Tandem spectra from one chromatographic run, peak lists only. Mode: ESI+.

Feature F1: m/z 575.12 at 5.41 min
575.27 [0.12]; 559.25 [0.05]; 558.23 [0.43]; 557.20 [0.22]; 539.18 [0.04]; 531.20 [0.06]; 530.30 [0.10]; 470.15 [0.50]; 448.25 [0.05]; 447.18 [0.15]; 442.08 [0.09]; 428.15 [1.00]; 347.56 [0.03]; 341.97 [0.07]; 340.96 [0.03]; 331.00 [0.82]; 314.00 [0.06]; 313.03 [0.11]; 244.78 [0.12]; 233.98 [0.04]; 225.88 [0.13]; 216.89 [0.06]; 198.05 [0.03]

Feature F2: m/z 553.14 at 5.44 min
538.54 [0.03]; 536.10 [0.11]; 440.01 [0.09]; 407.06 [0.06]; 342.98 [0.33]; 325.19 [0.03]; 310.05 [0.09]; 308.05 [0.04]; 292.18 [0.03]; 243.94 [1.00]; 226.93 [0.06]; 211.01 [0.03]; 196.98 [0.04]

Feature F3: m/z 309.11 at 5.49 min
306.92 [0.06]; 299.06 [0.06]; 295.34 [0.16]; 293.59 [0.05]; 290.99 [0.48]; 287.02 [0.05]; 285.93 [0.03]; 282.91 [0.20]; 277.46 [0.05]; 263.35 [0.09]; 255.70 [0.06]; 254.94 [0.52]; 253.66 [0.12]; 245.15 [0.21]; 244.03 [0.35]; 236.37 [0.05]; 226.86 [0.55]; 225.89 [0.21]; 224.85 [0.04]; 221.89 [0.06]; 208.90 [0.08]; 208.03 [0.06]; 198.75 [0.64]; 197.13 [0.13]; 187.09 [0.05]; 180.96 [0.09]; 178.37 [0.11]; 173.78 [0.47]; 171.75 [0.09]; 170.78 [0.76]; 146.89 [0.57]; 129.98 [0.12]; 128.92 [1.00]; 100.68 [0.05]

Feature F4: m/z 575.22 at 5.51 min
575.21 [0.07]; 559.32 [0.10]; 558.21 [0.38]; 557.17 [0.26]; 530.30 [0.05]; 470.10 [0.39]; 452.96 [0.03]; 447.89 [0.03]; 447.05 [0.08]; 441.99 [0.11]; 429.14 [0.13]; 428.09 [1.00]; 410.17 [0.07]; 332.04 [0.06]; 330.99 [0.79]; 324.05 [0.03]; 323.00 [0.03]; 314.06 [0.04]; 313.01 [0.11]; 244.86 [0.17]; 233.86 [0.04]; 225.92 [0.16]; 216.89 [0.04]

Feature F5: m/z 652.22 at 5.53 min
635.17 [0.13]; 634.23 [1.00]; 617.15 [0.34]; 599.15 [0.05]; 533.32 [0.04]; 426.96 [0.24]; 418.94 [0.06]; 390.68 [0.03]; 338.94 [0.07]; 314.03 [0.58]; 295.95 [0.10]

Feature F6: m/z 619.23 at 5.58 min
601.19 [1.00]; 600.17 [0.04]; 589.17 [0.03]; 491.06 [0.07]; 488.13 [0.08]; 473.14 [0.04]; 392.16 [0.05]; 391.08 [0.60]; 376.05 [0.55]; 373.08 [0.13]; 358.02 [0.10]; 244.89 [0.04]; 243.98 [0.31]; 225.96 [0.08]

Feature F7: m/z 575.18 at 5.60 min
575.16 [0.07]; 559.11 [0.08]; 558.15 [0.42]; 557.11 [0.33]; 539.10 [0.09]; 534.60 [0.04]; 530.29 [0.10]; 471.14 [0.03]; 470.06 [0.56]; 462.20 [0.04]; 452.97 [0.03]; 448.33 [0.03]; 447.32 [0.04]; 442.11 [0.10]; 429.26 [0.08]; 428.09 [1.00]; 410.28 [0.03]; 355.91 [0.03]; 331.93 [0.03]; 330.96 [0.71]; 314.01 [0.04]; 312.97 [0.12]; 296.00 [0.03]; 244.82 [0.17]; 233.81 [0.03]; 225.92 [0.15]; 216.21 [0.04]

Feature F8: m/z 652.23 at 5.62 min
635.15 [0.11]; 634.24 [1.00]; 617.17 [0.42]; 487.74 [0.06]; 427.04 [0.35]; 418.89 [0.06]; 409.05 [0.04]; 339.25 [0.09]; 314.02 [0.61]; 296.01 [0.05]; 267.89 [0.04]; 216.95 [0.05]

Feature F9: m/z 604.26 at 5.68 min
587.21 [0.04]; 586.06 [0.27]; 507.16 [0.04]; 505.03 [0.07]; 504.07 [0.17]; 489.05 [0.95]; 460.96 [0.18]; 458.14 [0.03]; 457.08 [0.08]; 456.42 [0.04]; 408.01 [0.27]; 407.03 [1.00]; 390.01 [0.04]; 359.97 [0.23]; 326.04 [0.09]; 260.83 [0.21]; 245.03 [0.07]; 244.01 [0.65]; 232.93 [0.04]; 226.96 [0.04]; 196.97 [0.04]

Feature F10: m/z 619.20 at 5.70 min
601.15 [1.00]; 600.40 [0.04]; 490.97 [0.10]; 488.17 [0.16]; 487.54 [0.03]; 473.99 [0.03]; 473.07 [0.10]; 391.08 [0.58]; 376.07 [0.79]; 374.93 [0.04]; 373.13 [0.18]; 358.08 [0.20]; 328.04 [0.07]; 244.89 [0.11]; 243.93 [0.33]; 225.87 [0.16]

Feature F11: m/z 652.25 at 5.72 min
635.27 [0.07]; 634.27 [1.00]; 633.66 [0.03]; 617.15 [0.20]; 426.98 [0.16]; 418.98 [0.06]; 338.96 [0.03]; 314.03 [0.50]; 295.95 [0.03]

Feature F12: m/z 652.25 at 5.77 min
635.20 [0.10]; 634.27 [1.00]; 617.17 [0.38]; 616.14 [0.03]; 488.10 [0.05]; 427.08 [0.22]; 418.89 [0.08]; 408.98 [0.05]; 391.05 [0.04]; 338.98 [0.03]; 314.04 [0.52]; 295.95 [0.05]

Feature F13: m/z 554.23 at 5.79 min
536.19 [0.06]; 535.17 [0.04]; 440.98 [0.04]; 439.95 [0.10]; 407.03 [0.06]; 343.87 [0.05]; 342.98 [0.41]; 325.00 [0.05]; 309.99 [0.04]; 245.03 [0.11]; 243.94 [1.00]; 226.90 [0.04]

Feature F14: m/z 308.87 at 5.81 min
305.04 [0.17]; 303.35 [1.00]; 299.48 [0.24]; 298.81 [0.50]; 296.38 [0.40]; 294.57 [0.07]; 292.21 [0.30]; 289.68 [0.52]; 271.94 [0.15]; 267.74 [0.09]; 254.81 [0.39]; 251.89 [0.46]; 250.27 [0.25]; 247.66 [0.11]; 243.90 [0.36]; 226.44 [0.94]; 223.89 [0.12]; 221.89 [0.23]; 199.09 [0.11]; 198.48 [0.71]; 192.88 [0.21]; 170.91 [0.78]; 169.78 [0.11]; 146.88 [0.31]; 128.92 [0.43]

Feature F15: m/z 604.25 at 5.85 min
586.19 [0.07]; 507.18 [0.04]; 504.02 [0.09]; 489.09 [1.00]; 470.93 [0.05]; 461.08 [0.15]; 441.14 [0.04]; 407.99 [0.14]; 407.06 [0.53]; 389.77 [0.04]; 360.01 [0.17]; 326.02 [0.07]; 260.78 [0.15]; 245.02 [0.05]; 243.94 [0.37]

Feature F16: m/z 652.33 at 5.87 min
635.20 [0.08]; 634.22 [1.00]; 617.18 [0.25]; 599.13 [0.05]; 487.86 [0.04]; 427.03 [0.30]; 418.95 [0.10]; 391.14 [0.03]; 338.98 [0.06]; 314.04 [0.62]; 295.91 [0.04]

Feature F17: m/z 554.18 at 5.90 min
536.09 [0.12]; 440.09 [0.07]; 407.04 [0.06]; 344.02 [0.06]; 342.98 [0.47]; 325.10 [0.05]; 309.97 [0.08]; 292.06 [0.03]; 245.03 [0.12]; 243.97 [1.00]

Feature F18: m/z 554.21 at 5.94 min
536.10 [0.08]; 440.10 [0.06]; 407.01 [0.07]; 343.91 [0.03]; 343.01 [0.49]; 324.91 [0.08]; 309.97 [0.06]; 244.92 [0.06]; 243.96 [1.00]

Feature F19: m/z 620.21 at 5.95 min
602.21 [0.23]; 601.17 [1.00]; 491.11 [0.06]; 489.16 [0.05]; 488.24 [0.06]; 472.97 [0.05]; 392.10 [0.09]; 391.11 [0.43]; 377.14 [0.07]; 376.11 [0.32]; 373.03 [0.08]; 358.19 [0.06]; 245.05 [0.05]; 244.03 [0.17]; 226.00 [0.06]

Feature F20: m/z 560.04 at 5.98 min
542.15 [0.04]; 541.01 [0.06]; 502.65 [0.03]; 489.02 [0.09]; 412.95 [0.04]; 391.97 [1.00]; 374.13 [0.03]; 329.97 [0.04]; 315.91 [0.30]; 244.93 [0.48]; 243.93 [0.06]; 230.84 [0.04]; 216.85 [0.10]

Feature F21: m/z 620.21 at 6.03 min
602.20 [0.28]; 601.16 [1.00]; 491.08 [0.07]; 488.21 [0.06]; 473.05 [0.03]; 392.10 [0.10]; 391.10 [0.57]; 377.16 [0.10]; 376.09 [0.37]; 373.05 [0.10]; 358.10 [0.06]; 244.94 [0.04]; 244.04 [0.17]; 225.87 [0.07]

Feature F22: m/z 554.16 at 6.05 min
536.11 [0.07]; 440.12 [0.07]; 406.86 [0.06]; 344.07 [0.05]; 342.98 [0.49]; 325.91 [0.05]; 324.90 [0.10]; 309.89 [0.07]; 245.01 [0.10]; 243.97 [1.00]

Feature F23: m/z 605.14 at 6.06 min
587.18 [0.03]; 586.11 [0.04]; 490.06 [0.18]; 489.07 [1.00]; 461.00 [0.08]; 440.98 [0.04]; 407.98 [0.10]; 407.12 [0.03]; 361.07 [0.04]; 359.95 [0.11]; 326.00 [0.09]; 260.76 [0.04]; 245.01 [0.05]; 244.00 [0.05]

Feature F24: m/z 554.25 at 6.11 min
536.08 [0.12]; 535.16 [0.03]; 440.06 [0.16]; 378.83 [0.03]; 343.95 [0.07]; 342.99 [0.55]; 325.93 [0.04]; 324.99 [0.08]; 309.84 [0.05]; 244.96 [0.11]; 243.94 [1.00]; 226.77 [0.03]

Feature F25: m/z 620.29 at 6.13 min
602.17 [0.33]; 601.21 [1.00]; 491.14 [0.05]; 489.12 [0.03]; 488.24 [0.04]; 473.09 [0.06]; 392.08 [0.10]; 391.09 [0.54]; 377.10 [0.11]; 376.15 [0.26]; 372.99 [0.06]; 358.22 [0.06]; 244.93 [0.07]; 244.00 [0.15]; 225.98 [0.06]

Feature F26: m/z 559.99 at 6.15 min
542.12 [0.09]; 488.98 [0.05]; 412.95 [0.04]; 391.99 [1.00]; 315.95 [0.27]; 244.93 [0.44]; 216.86 [0.08]

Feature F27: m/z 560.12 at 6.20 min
542.04 [0.05]; 489.07 [0.11]; 412.98 [0.10]; 392.01 [1.00]; 343.85 [0.04]; 315.94 [0.25]; 245.00 [0.34]; 244.40 [0.08]; 216.83 [0.05]

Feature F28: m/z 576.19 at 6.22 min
576.37 [0.05]; 559.24 [0.16]; 558.14 [0.31]; 557.14 [0.40]; 539.62 [0.04]; 531.40 [0.05]; 471.02 [0.12]; 470.09 [0.35]; 464.28 [0.04]; 461.05 [0.16]; 452.90 [0.03]; 447.43 [0.04]; 442.03 [0.03]; 430.03 [0.03]; 429.17 [0.13]; 428.12 [0.71]; 342.15 [0.04]; 331.95 [0.11]; 331.02 [1.00]; 325.83 [0.06]; 313.08 [0.11]; 244.82 [0.22]; 225.94 [0.13]; 216.80 [0.04]

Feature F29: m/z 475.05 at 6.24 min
456.89 [0.03]; 430.59 [0.03]; 378.03 [0.09]; 375.89 [0.31]; 359.91 [1.00]; 350.81 [0.03]; 333.78 [0.03]; 331.86 [0.08]; 278.89 [0.49]; 261.95 [0.03]; 260.85 [0.18]; 196.78 [0.25]; 188.03 [0.03]; 168.85 [0.06]; 135.87 [0.11]

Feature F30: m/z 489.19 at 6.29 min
470.85 [0.05]; 392.01 [0.06]; 375.91 [0.23]; 373.96 [1.00]; 345.76 [0.04]; 342.07 [0.13]; 341.06 [0.51]; 278.95 [0.38]; 261.83 [0.03]; 260.83 [0.16]; 245.86 [0.04]; 244.89 [0.34]; 243.98 [0.50]; 216.82 [0.06]; 210.81 [0.25]

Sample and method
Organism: Pseudomonas aeruginosa
Mass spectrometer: LCQ Advantage
Treatment: taurolithocholic acid (TLCA)
Strain: PA14
Dataset: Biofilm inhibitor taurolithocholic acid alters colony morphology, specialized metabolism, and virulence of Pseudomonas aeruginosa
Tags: Bile acids, biofilms, taurolithocholic acid
Repository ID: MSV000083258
